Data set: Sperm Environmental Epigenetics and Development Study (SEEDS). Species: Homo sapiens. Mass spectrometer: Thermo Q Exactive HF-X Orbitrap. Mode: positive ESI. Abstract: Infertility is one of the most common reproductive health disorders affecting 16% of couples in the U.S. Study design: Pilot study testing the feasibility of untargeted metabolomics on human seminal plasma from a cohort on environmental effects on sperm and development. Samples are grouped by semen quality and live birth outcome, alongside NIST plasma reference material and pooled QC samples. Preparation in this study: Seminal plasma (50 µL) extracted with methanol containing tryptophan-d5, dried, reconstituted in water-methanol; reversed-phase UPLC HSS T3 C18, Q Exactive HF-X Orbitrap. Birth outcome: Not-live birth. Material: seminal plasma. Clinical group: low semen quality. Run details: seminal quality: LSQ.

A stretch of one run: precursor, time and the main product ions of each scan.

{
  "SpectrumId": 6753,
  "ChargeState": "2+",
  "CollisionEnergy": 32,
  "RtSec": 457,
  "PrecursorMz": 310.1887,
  "ms2": [[71.6341,8],[110.0711,22],[255.1774,37],[263.9024,16],[264.1841,14],[264.8786,9],[278.1799,42],[278.6801,16],[287.1856,100],[287.6867,37],[301.1822,17],[304.7776,8],[316.2294,10],[533.4456,10]]
}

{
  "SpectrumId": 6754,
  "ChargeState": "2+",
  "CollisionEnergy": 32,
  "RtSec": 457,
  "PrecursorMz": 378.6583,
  "ms2": [[86.0965,76],[132.1017,5],[241.0597,7],[264.1044,6],[267.0770,18],[300.1036,32],[300.6033,7],[322.1170,8],[339.1360,17],[339.6248,5],[356.6446,100],[357.1475,28],[378.6569,58],[599.1953,9]]
}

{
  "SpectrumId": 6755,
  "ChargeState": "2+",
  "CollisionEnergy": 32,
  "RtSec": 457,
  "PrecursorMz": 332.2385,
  "ms2": [[84.0810,66],[100.4245,25],[112.0974,22],[112.1129,100],[129.1389,67],[160.0303,24],[302.7863,36],[305.7195,45],[314.2310,67],[314.7252,28],[323.2345,53],[323.7314,50],[332.2351,54],[336.9343,34]]
}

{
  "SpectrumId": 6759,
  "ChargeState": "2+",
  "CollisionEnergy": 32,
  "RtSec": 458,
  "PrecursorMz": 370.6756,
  "ms2": [[74.0601,100],[84.0445,40],[86.0963,95],[119.0818,54],[132.1014,53],[195.0770,19],[230.1141,27],[331.6348,17],[348.6560,19],[370.6760,31],[496.1726,23],[511.2368,28],[609.2520,22],[639.2999,22]]
}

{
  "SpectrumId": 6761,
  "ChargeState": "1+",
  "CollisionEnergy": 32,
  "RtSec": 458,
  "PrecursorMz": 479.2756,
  "ms2": [[84.0440,30],[110.0723,56],[112.1133,75],[129.0678,43],[129.1399,100],[191.1035,31],[199.1137,38],[259.1678,48],[300.8396,27],[302.7520,46],[302.8195,51],[363.1961,41],[434.3040,52]]
}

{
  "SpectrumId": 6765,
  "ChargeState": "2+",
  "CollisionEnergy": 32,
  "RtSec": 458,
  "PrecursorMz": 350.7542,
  "ms2": [[58.0654,13],[84.0806,16],[86.0963,10],[112.1121,27],[218.8697,5],[304.7090,10],[313.7131,25],[314.2164,6],[342.2405,31],[342.7424,12],[350.7542,100],[498.2830,6],[572.3701,19],[643.4453,5]]
}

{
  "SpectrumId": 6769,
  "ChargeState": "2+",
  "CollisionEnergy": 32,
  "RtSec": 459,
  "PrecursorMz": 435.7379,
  "ms2": [[72.0809,100],[88.0397,18],[113.0708,28],[114.0555,16],[201.1232,19],[212.1406,83],[229.1193,16],[240.1337,35],[251.1411,18],[403.2306,35],[405.7059,22],[532.2734,41],[631.3389,66],[632.3397,17]]
}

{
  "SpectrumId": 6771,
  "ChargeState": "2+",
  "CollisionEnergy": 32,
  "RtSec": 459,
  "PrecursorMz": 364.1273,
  "ms2": [[84.0442,7],[86.0964,100],[132.1019,29],[271.0009,6],[276.0950,9],[281.0317,6],[299.1009,14],[336.1213,6],[336.9314,7],[353.0218,8],[355.1108,7],[355.6159,7],[380.1206,9],[380.6191,7]]
}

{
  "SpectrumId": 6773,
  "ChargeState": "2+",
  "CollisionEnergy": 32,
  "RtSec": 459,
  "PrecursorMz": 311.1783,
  "ms2": [[84.0443,19],[85.0280,11],[110.0713,36],[130.0494,24],[233.1637,17],[247.1618,39],[247.6633,10],[256.1794,25],[270.1652,14],[279.1826,14],[288.1758,100],[288.6783,30],[296.9132,11],[336.2586,10]]
}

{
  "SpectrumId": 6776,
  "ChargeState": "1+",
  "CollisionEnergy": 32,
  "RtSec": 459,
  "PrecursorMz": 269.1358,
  "ms2": [[58.0652,6],[84.0814,13],[84.9595,8],[95.0864,7],[112.1125,12],[129.1401,12],[130.0515,7],[172.0727,7],[269.1391,100]]
}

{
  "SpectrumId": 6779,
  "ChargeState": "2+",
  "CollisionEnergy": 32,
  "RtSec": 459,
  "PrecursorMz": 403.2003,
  "ms2": [[73.7313,24],[86.0962,100],[113.4265,22],[132.1021,71],[435.6819,32],[596.0697,25]]
}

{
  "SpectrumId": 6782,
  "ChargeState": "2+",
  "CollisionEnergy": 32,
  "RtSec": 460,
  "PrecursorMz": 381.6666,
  "ms2": [[57.3877,27],[58.6564,27],[58.8872,29],[65.8670,32],[86.0967,100],[110.0717,41],[132.1014,43],[205.0887,39],[302.8020,34],[431.3853,31],[481.3849,39]]
}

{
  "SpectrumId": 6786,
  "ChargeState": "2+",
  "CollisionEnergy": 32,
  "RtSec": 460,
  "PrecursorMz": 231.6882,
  "ms2": [[84.9601,23],[85.0287,61],[112.1120,38],[143.0711,36],[173.1318,56],[183.9121,100],[198.9838,25],[199.0223,38],[199.9439,39],[201.9231,29],[213.0431,42],[213.9569,20],[217.0336,65],[217.9544,53]]
}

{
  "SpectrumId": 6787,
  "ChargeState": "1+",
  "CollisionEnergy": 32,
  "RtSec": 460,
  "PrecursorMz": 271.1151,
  "ms2": [[84.0801,38],[84.9595,64],[112.1115,38],[129.1382,40],[137.0578,36],[162.8995,28],[197.0783,70],[200.9179,67],[228.9087,31],[256.9064,100],[257.9024,33]]
}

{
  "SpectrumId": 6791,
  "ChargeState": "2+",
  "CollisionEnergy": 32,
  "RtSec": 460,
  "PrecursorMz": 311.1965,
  "ms2": [[110.0714,21],[156.0767,12],[247.1763,8],[256.1861,33],[256.6842,12],[265.1927,21],[265.6951,7],[279.1897,31],[279.6871,13],[288.1929,74],[288.6935,22],[296.9205,7],[302.1910,15],[311.1989,100]]
}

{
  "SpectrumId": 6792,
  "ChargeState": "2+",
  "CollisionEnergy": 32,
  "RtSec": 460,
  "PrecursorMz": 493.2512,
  "ms2": [[70.0651,21],[72.0809,87],[86.0971,26],[110.0718,32],[113.0713,30],[114.0553,18],[130.0517,15],[141.0661,30],[212.1399,100],[240.1358,53],[532.2655,64],[533.2645,17],[647.3053,37],[746.3707,55]]
}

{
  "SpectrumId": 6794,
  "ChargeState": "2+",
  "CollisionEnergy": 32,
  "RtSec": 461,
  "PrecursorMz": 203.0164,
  "ms2": [[83.0856,12],[84.9598,6],[111.0806,10],[112.1123,56],[129.1389,100],[139.0756,7],[157.0863,5],[188.9995,7],[189.1122,15]]
}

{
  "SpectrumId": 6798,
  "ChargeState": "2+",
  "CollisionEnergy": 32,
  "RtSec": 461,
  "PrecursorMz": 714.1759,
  "ms2": [[110.0715,100],[120.0811,46],[129.1024,26],[136.0755,31],[185.1645,26],[195.0858,18],[213.1596,15],[384.2154,26],[705.5961,14],[710.1061,15],[710.3555,23],[714.1689,71],[865.9415,21],[980.4866,22]]
}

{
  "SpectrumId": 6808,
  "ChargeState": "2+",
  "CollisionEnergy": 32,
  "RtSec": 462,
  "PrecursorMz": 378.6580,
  "ms2": [[52.9826,90],[72.9374,100],[168.8990,79],[281.4188,83],[370.7069,87]]
}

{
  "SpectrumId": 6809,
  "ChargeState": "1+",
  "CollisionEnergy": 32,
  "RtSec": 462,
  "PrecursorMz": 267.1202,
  "ms2": [[81.0692,7],[84.9596,7],[98.0211,16],[126.8860,5],[170.0595,19],[192.0423,20],[261.3167,5],[267.1226,100]]
}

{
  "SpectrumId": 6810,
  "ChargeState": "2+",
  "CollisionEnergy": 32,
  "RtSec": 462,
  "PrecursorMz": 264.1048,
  "ms2": [[86.0965,68],[88.0390,6],[140.0013,7],[206.5920,27],[207.0859,15],[215.5973,20],[255.0305,7],[255.0958,8],[264.1050,100],[271.0974,9],[299.0888,10],[317.0998,9],[412.1755,8],[414.1190,25]]
}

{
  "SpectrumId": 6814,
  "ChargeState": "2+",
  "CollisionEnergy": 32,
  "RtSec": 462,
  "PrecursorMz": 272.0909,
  "ms2": [[69.0702,7],[70.0287,7],[86.0964,100],[88.0394,29],[115.0753,16],[192.5463,7],[210.0729,7],[219.0779,9],[231.5698,6],[240.0823,20],[249.0883,27],[249.5904,8],[258.8997,8],[298.9958,27]]
}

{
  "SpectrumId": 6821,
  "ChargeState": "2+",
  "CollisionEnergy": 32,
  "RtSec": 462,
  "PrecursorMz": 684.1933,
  "ms2": [[101.0712,1],[110.0716,3],[120.0809,5],[129.1020,2],[136.0761,1],[159.0475,2],[233.1641,3],[684.1935,100],[779.0344,1],[779.3710,1],[779.7087,1],[1327.3622,1],[1345.3904,21],[1346.3900,12]]
}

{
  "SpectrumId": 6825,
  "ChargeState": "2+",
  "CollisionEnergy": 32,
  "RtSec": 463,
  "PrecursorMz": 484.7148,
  "ms2": [[67.5649,22],[70.3524,20],[84.0450,36],[86.0965,27],[110.0726,25],[120.0807,37],[121.9030,21],[148.0613,36],[201.1255,100],[333.0876,23]]
}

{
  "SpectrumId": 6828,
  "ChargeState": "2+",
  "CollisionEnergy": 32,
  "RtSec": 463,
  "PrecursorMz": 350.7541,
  "ms2": [[58.0653,12],[84.0805,25],[86.0962,18],[112.1116,26],[202.8734,10],[218.8684,17],[264.1064,13],[290.6156,11],[313.7093,24],[336.9283,20],[342.2426,33],[342.7408,14],[350.7528,100],[572.3705,14]]
}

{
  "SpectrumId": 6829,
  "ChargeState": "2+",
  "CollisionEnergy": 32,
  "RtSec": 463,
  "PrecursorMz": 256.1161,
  "ms2": [[84.9597,29],[86.0963,26],[113.9613,20],[183.9153,26],[185.9285,27],[196.9203,99],[203.9392,37],[214.9306,38],[216.9128,31],[223.9448,34],[224.9188,29],[241.9448,56],[242.9297,100],[256.1158,49]]
}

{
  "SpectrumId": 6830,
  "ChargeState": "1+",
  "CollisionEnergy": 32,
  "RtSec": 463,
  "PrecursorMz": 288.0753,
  "ms2": [[84.0800,63],[86.0963,100],[99.0440,87],[112.1118,83],[188.0614,50],[206.0707,90],[215.8368,53],[232.0844,63],[251.7337,49],[260.0818,98],[278.0873,75]]
}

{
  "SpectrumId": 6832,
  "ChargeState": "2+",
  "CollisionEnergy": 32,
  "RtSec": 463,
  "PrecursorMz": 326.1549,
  "ms2": [[84.0445,8],[84.0809,7],[86.0965,32],[197.1281,4],[260.6082,11],[296.0893,4],[317.1513,7],[317.6448,7],[326.1547,100],[346.1075,6],[364.1194,4],[410.1271,4],[427.1866,4],[538.2204,5]]
}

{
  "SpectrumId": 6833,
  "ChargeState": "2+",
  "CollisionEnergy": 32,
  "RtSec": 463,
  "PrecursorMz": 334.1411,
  "ms2": [[84.0444,37],[84.0808,32],[86.0965,100],[129.0664,17],[132.1019,25],[197.1283,50],[268.5944,13],[284.0708,20],[294.0539,19],[312.0645,56],[325.1378,14],[325.6343,12],[334.1434,75],[536.1754,14]]
}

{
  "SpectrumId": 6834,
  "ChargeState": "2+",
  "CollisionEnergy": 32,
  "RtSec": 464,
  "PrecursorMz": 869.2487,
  "ms2": [[159.0466,2],[177.0586,1],[190.5966,1],[217.2878,1],[217.4130,1],[854.3932,1],[854.7455,1],[869.2437,100],[1697.4377,1],[1698.4681,1],[1715.4598,17],[1716.4818,14],[1717.4854,9],[1718.5723,1]]
}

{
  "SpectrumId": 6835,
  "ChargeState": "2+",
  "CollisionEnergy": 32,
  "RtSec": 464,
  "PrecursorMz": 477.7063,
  "ms2": [[84.0446,19],[86.0965,26],[102.0556,11],[110.0721,27],[120.0803,39],[130.0500,11],[148.0608,32],[183.1493,13],[201.1234,100],[211.1443,14],[229.1174,27],[263.0872,15],[560.3262,13],[560.6581,15]]
}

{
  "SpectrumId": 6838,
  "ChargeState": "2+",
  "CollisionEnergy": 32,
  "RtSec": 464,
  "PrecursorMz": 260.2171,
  "ms2": [[58.0656,27],[84.0810,38],[112.1121,36],[168.9237,54],[183.9110,48],[185.9271,55],[203.9375,68],[213.9231,23],[213.9602,80],[227.9322,48],[231.9708,41],[247.0278,42],[251.7034,100],[252.2067,24]]
}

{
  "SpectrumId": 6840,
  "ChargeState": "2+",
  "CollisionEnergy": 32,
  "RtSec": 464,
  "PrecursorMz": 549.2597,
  "ms2": [[84.0448,35],[84.0811,17],[86.0966,100],[101.0711,14],[110.0715,52],[120.0809,57],[129.1021,16],[129.1387,13],[130.0495,37],[136.0763,30],[147.0765,69],[185.1652,19],[187.1079,39],[294.1434,14]]
}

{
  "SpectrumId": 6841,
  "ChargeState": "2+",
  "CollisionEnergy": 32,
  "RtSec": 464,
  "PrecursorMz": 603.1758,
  "ms2": [[84.0439,27],[84.0799,29],[86.0962,56],[110.0714,64],[120.0796,22],[129.1026,81],[136.0750,23],[498.2819,22],[540.2895,17],[585.3221,30],[586.3017,26],[1165.3285,15],[1183.3669,100],[1184.3472,62]]
}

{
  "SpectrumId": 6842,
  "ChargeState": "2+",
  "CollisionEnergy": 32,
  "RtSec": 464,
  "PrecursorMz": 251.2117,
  "ms2": [[58.0656,20],[84.0808,21],[98.9847,9],[112.1121,32],[188.9695,28],[206.9808,46],[214.1703,20],[218.9806,28],[236.9919,37],[242.6988,100],[243.2018,31],[251.2117,51],[373.2853,20],[444.3604,10]]
}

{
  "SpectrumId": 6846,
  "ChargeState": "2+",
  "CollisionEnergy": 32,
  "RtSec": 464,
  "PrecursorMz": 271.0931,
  "ms2": [[84.0804,17],[85.1037,15],[112.1134,17],[113.9613,15],[123.0406,19],[125.0203,16],[137.0575,34],[139.3579,15],[154.6298,15],[197.0798,100],[200.9187,26],[217.8868,17],[256.9066,48],[257.8998,15]]
}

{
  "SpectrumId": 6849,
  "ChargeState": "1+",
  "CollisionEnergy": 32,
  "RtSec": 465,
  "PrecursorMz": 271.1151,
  "ms2": [[65.8914,9],[123.0419,11],[137.0573,12],[197.0785,48],[200.9147,12],[256.9074,20],[260.7177,9],[271.1175,100]]
}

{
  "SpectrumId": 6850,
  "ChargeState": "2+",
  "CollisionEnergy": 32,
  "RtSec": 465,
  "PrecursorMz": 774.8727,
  "ms2": [[110.0716,100],[120.0810,67],[129.1027,39],[136.0759,29],[195.0863,28],[226.1187,11],[249.0992,11],[379.2021,27],[766.3747,13],[770.3616,11],[770.8658,15],[771.1216,15],[774.8638,49],[1157.0288,11]]
}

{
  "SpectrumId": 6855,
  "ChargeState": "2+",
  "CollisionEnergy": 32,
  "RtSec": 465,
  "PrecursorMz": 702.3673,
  "ms2": [[102.0554,10],[110.0720,13],[129.1024,67],[240.1351,17],[595.3431,12],[654.3503,22],[654.8429,11],[660.3409,19],[675.3516,23],[675.8538,10],[684.3574,22],[693.3625,100],[693.8583,49],[702.3688,56]]
}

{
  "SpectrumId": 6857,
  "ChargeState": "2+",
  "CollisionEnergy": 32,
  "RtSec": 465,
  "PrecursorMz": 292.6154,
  "ms2": [[86.0964,91],[88.0389,11],[136.4180,13],[202.8741,15],[218.8693,14],[220.8848,15],[235.1011,34],[250.7105,11],[292.6153,100],[356.1127,26],[471.1434,29]]
}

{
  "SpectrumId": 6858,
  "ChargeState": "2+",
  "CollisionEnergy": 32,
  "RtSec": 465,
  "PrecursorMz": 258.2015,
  "ms2": [[58.0655,13],[84.0809,10],[104.1071,8],[112.1125,9],[218.8713,7],[229.9265,8],[240.6846,34],[241.1863,11],[243.9327,11],[249.1958,11],[249.6887,100],[250.1907,24],[258.2005,13],[458.3347,13]]
}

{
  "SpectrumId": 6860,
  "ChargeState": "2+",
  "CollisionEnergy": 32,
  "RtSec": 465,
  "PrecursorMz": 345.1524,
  "ms2": [[74.9144,66],[84.0805,85],[99.2453,76],[112.1108,100],[259.6119,80],[290.2814,73],[333.9097,74]]
}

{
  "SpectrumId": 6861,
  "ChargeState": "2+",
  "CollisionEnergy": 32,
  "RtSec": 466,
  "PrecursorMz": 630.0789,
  "ms2": [[101.0713,12],[102.0552,12],[110.0716,50],[120.0810,100],[129.1024,49],[136.0759,63],[181.0619,14],[233.1645,16],[694.3614,22],[694.8578,18],[743.8964,18],[744.3907,17],[801.4072,14],[801.7420,12]]
}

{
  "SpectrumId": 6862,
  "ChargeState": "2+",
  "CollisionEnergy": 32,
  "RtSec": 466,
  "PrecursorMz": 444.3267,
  "ms2": [[84.0809,52],[110.0713,53],[112.1121,100],[113.9487,37],[128.6756,34],[129.1392,43],[160.5019,34],[209.8365,37],[215.7834,45],[302.7684,35],[331.5094,35],[400.2471,73],[434.8233,47],[435.3145,81]]
}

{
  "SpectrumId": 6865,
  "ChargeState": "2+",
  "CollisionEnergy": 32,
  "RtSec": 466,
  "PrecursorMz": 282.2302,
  "ms2": [[84.0809,27],[112.1123,30],[200.2028,15],[225.0666,15],[255.7050,16],[256.2097,14],[264.7124,23],[266.0203,16],[273.2247,39],[273.7292,18],[284.0349,21],[285.0074,19],[300.0642,100],[301.0605,26]]
}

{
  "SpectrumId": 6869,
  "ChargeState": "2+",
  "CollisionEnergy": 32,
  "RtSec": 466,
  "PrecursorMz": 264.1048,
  "ms2": [[116.0708,100],[145.0240,97],[156.5414,73],[216.3341,91],[227.4539,98],[341.7622,80],[358.9636,75],[388.2425,78]]
}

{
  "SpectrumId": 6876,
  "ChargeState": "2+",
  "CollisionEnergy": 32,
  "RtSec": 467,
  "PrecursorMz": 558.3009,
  "ms2": [[84.0444,10],[86.0963,33],[87.0556,13],[101.0710,11],[102.0548,7],[110.0713,11],[133.0607,100],[185.1644,12],[187.0716,34],[204.0980,47],[213.1596,8],[231.0983,8],[700.3376,9],[813.4182,11]]
}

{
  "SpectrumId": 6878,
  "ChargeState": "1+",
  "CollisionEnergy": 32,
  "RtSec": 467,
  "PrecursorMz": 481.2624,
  "ms2": [[84.0810,1],[436.3029,1],[481.2606,100]]
}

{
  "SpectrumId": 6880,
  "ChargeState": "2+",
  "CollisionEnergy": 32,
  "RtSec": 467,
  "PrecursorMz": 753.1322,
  "ms2": [[110.0716,100],[116.0708,36],[120.0811,25],[129.1024,66],[136.0757,56],[143.0828,24],[159.0477,40],[249.0968,19],[735.3604,22],[744.3781,23],[747.0446,32],[747.3456,23],[1034.5447,20],[1035.0198,23]]
}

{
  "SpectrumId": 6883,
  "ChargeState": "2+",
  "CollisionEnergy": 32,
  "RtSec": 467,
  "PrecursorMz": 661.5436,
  "ms2": [[101.0704,18],[102.0548,25],[110.0713,69],[120.0808,100],[129.1023,72],[136.0761,85],[159.0472,25],[185.1651,17],[226.1202,17],[233.1657,48],[235.1455,16],[261.1605,16],[639.2842,23],[763.3518,17]]
}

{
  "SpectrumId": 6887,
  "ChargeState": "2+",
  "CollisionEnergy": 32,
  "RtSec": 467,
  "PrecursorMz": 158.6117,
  "ms2": [[72.0445,12],[80.9450,42],[91.5879,12],[94.9600,21],[96.9628,16],[98.9561,32],[112.9713,47],[116.9656,23],[129.9846,13],[130.9556,12],[130.9819,80],[141.0029,50],[144.9978,100],[156.9966,37]]
}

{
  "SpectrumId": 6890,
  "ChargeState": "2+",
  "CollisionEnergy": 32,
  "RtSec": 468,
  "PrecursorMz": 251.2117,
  "ms2": [[58.0655,18],[84.0807,19],[112.1126,31],[150.6264,9],[151.1293,11],[188.9695,16],[206.9803,25],[214.1688,15],[218.9801,11],[236.9909,15],[242.6986,100],[243.1998,31],[251.2113,52],[373.2851,22]]
}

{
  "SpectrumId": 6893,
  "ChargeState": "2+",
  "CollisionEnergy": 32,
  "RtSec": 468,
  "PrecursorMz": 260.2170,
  "ms2": [[58.0654,35],[84.0807,42],[112.1122,25],[167.9177,27],[168.9253,60],[183.9128,44],[185.9291,65],[203.9397,75],[213.9601,100],[227.9384,53],[231.9709,49],[251.1991,38],[251.7056,74],[260.2159,54]]
}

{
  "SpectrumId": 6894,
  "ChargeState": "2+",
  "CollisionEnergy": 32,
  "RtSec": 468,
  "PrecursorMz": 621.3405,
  "ms2": [[102.0551,6],[129.1024,67],[130.0501,9],[147.0766,11],[186.1238,12],[197.1288,7],[234.1090,11],[240.1345,12],[419.2255,6],[548.2753,6],[577.3315,4],[595.3459,9],[621.3414,100],[647.3357,5]]
}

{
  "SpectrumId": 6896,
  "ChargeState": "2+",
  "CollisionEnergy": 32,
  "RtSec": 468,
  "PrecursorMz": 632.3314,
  "ms2": [[102.0551,4],[129.1023,20],[130.0502,4],[147.0765,4],[197.1288,4],[240.1340,6],[441.2055,4],[570.2490,3],[595.3469,3],[623.3330,2],[623.8206,3],[632.3318,100],[669.3199,7],[782.4045,7]]
}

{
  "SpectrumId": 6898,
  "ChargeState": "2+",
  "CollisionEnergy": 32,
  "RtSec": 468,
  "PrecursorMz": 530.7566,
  "ms2": [[86.0966,55],[113.0709,31],[129.1032,39],[141.0656,47],[183.0771,41],[188.0707,62],[200.1034,47],[205.0974,44],[228.0986,100],[521.7562,43],[522.2457,60],[603.3268,63],[732.3707,34],[833.4044,73]]
}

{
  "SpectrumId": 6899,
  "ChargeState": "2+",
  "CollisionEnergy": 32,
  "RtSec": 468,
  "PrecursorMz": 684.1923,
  "ms2": [[110.0722,2],[120.0806,1],[129.1021,1],[136.0757,1],[159.0474,1],[171.0318,1],[203.1009,1],[684.1909,100],[1327.3804,2],[1328.3948,1],[1345.3806,19],[1346.3781,13]]
}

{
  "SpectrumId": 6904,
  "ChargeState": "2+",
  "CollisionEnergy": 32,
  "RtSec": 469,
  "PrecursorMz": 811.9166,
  "ms2": [[120.0809,100],[129.1022,41],[136.0752,32],[159.0470,30],[176.1074,35],[185.1650,19],[221.1286,22],[245.0783,21],[800.4045,22],[807.3964,22],[1093.5428,26],[1094.0591,18],[1600.3877,25],[1601.3737,19]]
}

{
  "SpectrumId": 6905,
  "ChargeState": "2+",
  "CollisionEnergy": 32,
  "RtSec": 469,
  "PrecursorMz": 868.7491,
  "ms2": [[120.0810,16],[126.0553,16],[129.1018,13],[138.0549,12],[144.0654,10],[159.0482,21],[167.0319,9],[177.0582,10],[204.0873,9],[233.1633,12],[274.0902,27],[1698.4882,11],[1715.4561,100],[1716.4822,73]]
}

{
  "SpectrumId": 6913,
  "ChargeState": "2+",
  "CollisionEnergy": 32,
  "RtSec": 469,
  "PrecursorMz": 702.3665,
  "ms2": [[110.0714,100],[129.1026,28],[147.0774,13],[302.7899,12],[326.1683,12],[381.1689,29],[437.7132,17],[660.3514,14],[675.3530,16],[693.3607,41],[769.6730,17],[807.3693,13],[963.3727,19],[964.3671,28]]
}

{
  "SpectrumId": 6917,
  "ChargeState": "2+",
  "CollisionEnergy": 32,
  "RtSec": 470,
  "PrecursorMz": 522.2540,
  "ms2": [[87.0551,14],[157.0603,16],[201.1239,21],[212.1395,37],[239.1026,24],[240.1366,22],[256.1284,58],[284.1235,31],[433.2042,15],[532.2713,49],[661.3146,80],[662.3237,18],[760.3828,100],[761.3842,33]]
}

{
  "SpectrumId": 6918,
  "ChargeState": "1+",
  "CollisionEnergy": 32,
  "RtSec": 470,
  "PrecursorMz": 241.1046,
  "ms2": [[105.0336,15],[132.0767,8],[166.0432,9],[167.0453,17],[168.0302,12],[183.9124,74],[184.0524,25],[185.0556,55],[201.9226,22],[211.0290,8],[227.0235,25],[227.9390,25],[229.0011,35],[241.1059,100]]
}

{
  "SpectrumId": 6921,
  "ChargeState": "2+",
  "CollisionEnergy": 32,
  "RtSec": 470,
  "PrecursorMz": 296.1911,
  "ms2": [[110.0711,12],[195.8758,8],[201.8630,7],[237.1098,10],[241.1806,11],[250.1854,74],[250.6897,15],[273.1884,66],[273.6878,24],[281.0512,22],[281.9120,11],[283.0308,23],[296.1927,46],[299.0617,100]]
}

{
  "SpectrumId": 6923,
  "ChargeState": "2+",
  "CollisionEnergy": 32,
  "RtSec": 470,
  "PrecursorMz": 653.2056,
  "ms2": [[101.0714,13],[110.0711,44],[120.0809,40],[126.0555,17],[129.1023,30],[136.0761,22],[159.0475,100],[177.0584,33],[233.1649,12],[261.0618,79],[279.0733,12],[335.0971,76],[336.0980,12],[493.1435,17]]
}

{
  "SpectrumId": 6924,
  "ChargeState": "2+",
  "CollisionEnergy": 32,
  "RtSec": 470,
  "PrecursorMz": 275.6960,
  "ms2": [[84.0814,16],[84.9596,16],[85.0284,100],[86.0318,40],[112.1119,31],[214.6457,17],[215.0571,20],[216.1299,37],[229.0355,29],[244.0426,17],[247.0464,22],[258.1763,61],[260.9022,32],[267.1872,21]]
}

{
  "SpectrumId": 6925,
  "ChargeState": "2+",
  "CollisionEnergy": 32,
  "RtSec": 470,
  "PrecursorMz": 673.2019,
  "ms2": [[101.0709,28],[110.0719,94],[120.0807,92],[129.1022,38],[136.0751,22],[159.0478,100],[177.0575,44],[195.0880,38],[261.0602,41],[335.0939,22],[608.7814,42],[655.2932,19],[659.3065,20],[664.2923,19]]
}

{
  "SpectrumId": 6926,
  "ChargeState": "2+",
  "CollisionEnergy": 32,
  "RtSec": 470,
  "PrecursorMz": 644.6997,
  "ms2": [[101.0712,16],[102.0550,19],[110.0716,100],[120.0809,71],[129.1027,45],[136.0758,58],[159.0474,78],[177.0580,40],[195.0851,22],[261.0602,67],[335.0955,57],[641.3112,16],[673.3116,21],[744.4011,17]]
}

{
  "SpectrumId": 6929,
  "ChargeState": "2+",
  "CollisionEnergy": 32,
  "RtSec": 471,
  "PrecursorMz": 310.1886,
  "ms2": [[110.0720,20],[246.1720,5],[255.1788,30],[255.6771,11],[263.8975,5],[264.1848,19],[269.1772,7],[278.1809,42],[278.6784,17],[287.1864,73],[287.6886,25],[296.9169,5],[301.1821,15],[310.1905,100]]
}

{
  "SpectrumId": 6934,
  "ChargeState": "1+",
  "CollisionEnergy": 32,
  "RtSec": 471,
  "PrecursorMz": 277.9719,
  "ms2": [[72.9366,33],[84.9610,33],[112.1124,35],[165.9922,44],[205.9874,100],[215.9426,56],[235.1699,82]]
}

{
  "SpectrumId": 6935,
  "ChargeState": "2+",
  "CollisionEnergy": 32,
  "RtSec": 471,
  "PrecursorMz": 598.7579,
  "ms2": [[84.0446,32],[84.0810,24],[86.0966,100],[110.0717,91],[120.0809,37],[129.1028,37],[136.0762,21],[156.0772,15],[159.0476,34],[177.0593,21],[196.1004,17],[302.8040,13],[335.0979,14],[381.1755,15]]
}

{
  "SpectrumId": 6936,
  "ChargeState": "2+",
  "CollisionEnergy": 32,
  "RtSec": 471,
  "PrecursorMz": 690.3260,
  "ms2": [[110.0715,29],[129.1023,11],[187.1441,15],[197.1281,15],[308.1614,13],[326.1718,24],[393.2507,12],[411.2614,15],[421.2454,14],[469.1900,10],[471.2015,37],[471.7031,11],[941.3981,100],[942.3887,27]]
}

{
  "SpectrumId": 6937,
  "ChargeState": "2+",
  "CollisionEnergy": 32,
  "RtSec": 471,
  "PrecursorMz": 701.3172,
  "ms2": [[110.0717,100],[129.1022,14],[136.0756,16],[243.1089,14],[249.1254,21],[277.1158,14],[293.1146,15],[326.1702,25],[692.3259,19],[693.2783,16],[795.0682,15],[963.3846,84],[964.3549,23],[1131.5044,15]]
}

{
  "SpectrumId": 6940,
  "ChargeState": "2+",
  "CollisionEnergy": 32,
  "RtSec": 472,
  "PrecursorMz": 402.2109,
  "ms2": [[72.0806,65],[84.0807,100],[86.0963,51],[87.0553,27],[102.0546,37],[106.0498,49],[129.1028,47],[197.1296,75],[202.0824,29],[203.0679,39],[215.1396,29],[225.1225,37],[243.1332,29],[444.2802,39]]
}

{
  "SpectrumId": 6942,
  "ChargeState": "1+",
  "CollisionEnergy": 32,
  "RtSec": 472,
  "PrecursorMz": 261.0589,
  "ms2": [[58.0657,43],[84.0810,52],[84.9605,42],[112.1127,75],[135.0146,35],[153.0257,27],[174.9729,61],[197.0619,48],[215.0610,55],[219.0134,30],[247.0296,66],[252.2083,26],[252.7151,100],[253.2172,26]]
}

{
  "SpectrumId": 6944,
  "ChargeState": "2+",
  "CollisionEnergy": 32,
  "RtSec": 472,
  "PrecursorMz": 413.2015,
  "ms2": [[74.0598,19],[84.0446,18],[86.0961,35],[102.0553,15],[159.8232,12],[171.0053,16],[189.0156,19],[195.0312,15],[197.1280,22],[203.1027,20],[242.0743,16],[301.1399,100],[341.1447,16],[594.4110,27]]
}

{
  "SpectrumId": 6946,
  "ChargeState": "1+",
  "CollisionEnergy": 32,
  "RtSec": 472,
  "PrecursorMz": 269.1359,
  "ms2": [[84.9601,48],[107.0859,35],[112.1123,100],[129.1384,62],[260.7069,37]]
}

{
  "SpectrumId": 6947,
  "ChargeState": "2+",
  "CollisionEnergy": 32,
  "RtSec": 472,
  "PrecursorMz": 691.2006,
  "ms2": [[110.0717,29],[129.1024,19],[136.0756,16],[326.1718,20],[356.1075,14],[469.1936,19],[471.2015,27],[691.2008,100],[694.8568,18],[695.3422,14],[941.4010,65],[942.3970,36],[1359.4092,19],[1360.4110,14]]
}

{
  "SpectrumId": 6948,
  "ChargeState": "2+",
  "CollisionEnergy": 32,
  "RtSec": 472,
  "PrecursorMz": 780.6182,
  "ms2": [[110.0715,100],[120.0807,58],[129.1020,44],[136.0763,21],[159.0471,14],[195.0879,30],[511.2237,10],[769.8642,11],[775.8508,9],[776.1143,18],[776.6210,14],[776.8732,11],[780.6235,66],[1539.4283,18]]
}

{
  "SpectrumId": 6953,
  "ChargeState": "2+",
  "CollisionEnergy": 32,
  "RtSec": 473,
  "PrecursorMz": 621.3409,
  "ms2": [[86.0965,97],[102.0548,23],[110.0716,100],[120.0808,48],[129.1023,75],[136.0759,48],[195.0875,23],[608.7814,14],[609.2970,15],[673.8024,15],[763.8569,17],[764.3559,14],[820.3981,13],[820.9012,14]]
}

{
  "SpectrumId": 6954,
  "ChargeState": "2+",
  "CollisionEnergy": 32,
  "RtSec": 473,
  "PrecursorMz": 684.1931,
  "ms2": [[101.0708,11],[102.0547,8],[110.0714,51],[120.0809,10],[129.1014,7],[136.0773,7],[159.0482,5],[195.0855,4],[674.3292,4],[684.1881,100],[813.3625,4],[819.3776,5],[1345.3857,22],[1346.3674,12]]
}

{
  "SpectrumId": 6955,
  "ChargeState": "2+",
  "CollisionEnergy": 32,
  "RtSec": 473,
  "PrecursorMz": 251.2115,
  "ms2": [[58.0656,18],[84.0810,12],[98.9847,11],[112.1124,37],[151.1290,15],[188.9693,41],[206.9794,63],[214.1712,17],[218.9789,40],[236.9915,60],[242.6985,100],[243.1997,30],[251.2113,70],[373.2878,20]]
}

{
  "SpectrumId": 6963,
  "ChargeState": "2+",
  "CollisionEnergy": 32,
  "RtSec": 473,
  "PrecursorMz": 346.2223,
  "ms2": [[60.0810,6],[67.2633,2],[85.0285,27],[112.1138,3],[121.1008,5],[122.6202,2],[139.1114,10],[144.1014,5],[185.1170,8],[203.1277,21],[241.1384,3],[287.1465,14],[334.5718,3],[346.2224,100]]
}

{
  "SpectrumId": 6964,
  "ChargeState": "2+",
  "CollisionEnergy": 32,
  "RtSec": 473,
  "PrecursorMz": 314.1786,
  "ms2": [[91.0547,11],[104.0991,8],[110.0706,12],[139.6301,9],[238.1532,10],[282.0532,13],[284.0348,10],[300.0627,100],[301.0614,16],[302.7975,14],[305.1762,24]]
}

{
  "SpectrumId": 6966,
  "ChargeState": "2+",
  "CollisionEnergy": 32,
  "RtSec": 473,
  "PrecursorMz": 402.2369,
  "ms2": [[66.9585,59],[84.0804,69],[97.3556,54],[110.0716,70],[197.1796,62],[302.7802,100],[304.8145,62],[315.8345,56]]
}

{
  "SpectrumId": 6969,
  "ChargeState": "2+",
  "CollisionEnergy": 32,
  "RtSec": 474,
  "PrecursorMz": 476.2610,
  "ms2": [[84.0448,9],[84.0811,7],[86.0964,24],[87.0559,6],[101.0705,18],[110.0715,7],[120.0821,7],[129.1036,9],[173.1286,100],[201.1241,18],[207.1147,13],[363.1690,6],[751.3985,29],[752.4057,9]]
}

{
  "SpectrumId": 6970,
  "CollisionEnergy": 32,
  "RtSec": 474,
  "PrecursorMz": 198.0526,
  "ms2": [[105.9351,43],[107.9352,19],[127.9567,31],[145.9677,68],[149.9626,41],[151.9652,67],[152.9713,23],[159.9818,23],[163.9768,33],[169.9742,26],[184.9701,24],[198.0498,100]]
}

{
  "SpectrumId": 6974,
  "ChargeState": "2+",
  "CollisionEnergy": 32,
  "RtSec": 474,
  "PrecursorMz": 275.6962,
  "ms2": [[75.0350,14],[84.0808,14],[84.9597,21],[85.0283,16],[112.1121,23],[130.0652,100],[229.0409,36],[232.0072,17],[247.0470,40],[258.1774,19],[260.9011,54],[266.6889,20],[275.6986,26],[309.0024,13]]
}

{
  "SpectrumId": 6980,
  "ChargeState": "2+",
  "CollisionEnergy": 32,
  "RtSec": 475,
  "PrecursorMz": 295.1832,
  "ms2": [[110.0710,15],[190.8719,16],[208.8817,18],[236.8789,20],[240.1737,15],[249.1773,71],[249.6776,22],[250.8944,15],[259.1442,17],[262.8940,16],[263.1733,14],[272.1809,100],[272.6810,34],[295.1867,34]]
}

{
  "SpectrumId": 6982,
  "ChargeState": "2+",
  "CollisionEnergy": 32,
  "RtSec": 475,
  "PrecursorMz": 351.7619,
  "ms2": [[58.0658,14],[84.0813,17],[112.1120,38],[202.8753,7],[282.7128,8],[305.7167,13],[314.7176,28],[315.2173,9],[343.2471,34],[343.7529,15],[351.7614,100],[500.3007,6],[574.3835,21],[575.3989,7]]
}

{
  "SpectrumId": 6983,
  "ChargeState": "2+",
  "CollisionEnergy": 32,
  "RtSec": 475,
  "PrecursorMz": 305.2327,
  "ms2": [[58.0655,17],[84.0802,21],[98.0970,17],[112.1119,42],[129.1389,15],[158.1600,23],[202.8733,40],[203.8743,15],[218.8681,100],[219.8702,20],[220.8839,68],[259.1432,18],[302.8039,20],[322.9531,23]]
}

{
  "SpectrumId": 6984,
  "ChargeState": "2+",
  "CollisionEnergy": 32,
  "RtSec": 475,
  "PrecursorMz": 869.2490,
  "ms2": [[120.0813,2],[129.1023,2],[138.0568,1],[159.0465,10],[177.0586,4],[249.0990,2],[261.0606,2],[335.0927,2],[852.4615,2],[862.7344,2],[869.2457,100],[1715.4585,15],[1716.4784,14],[1717.4886,10]]
}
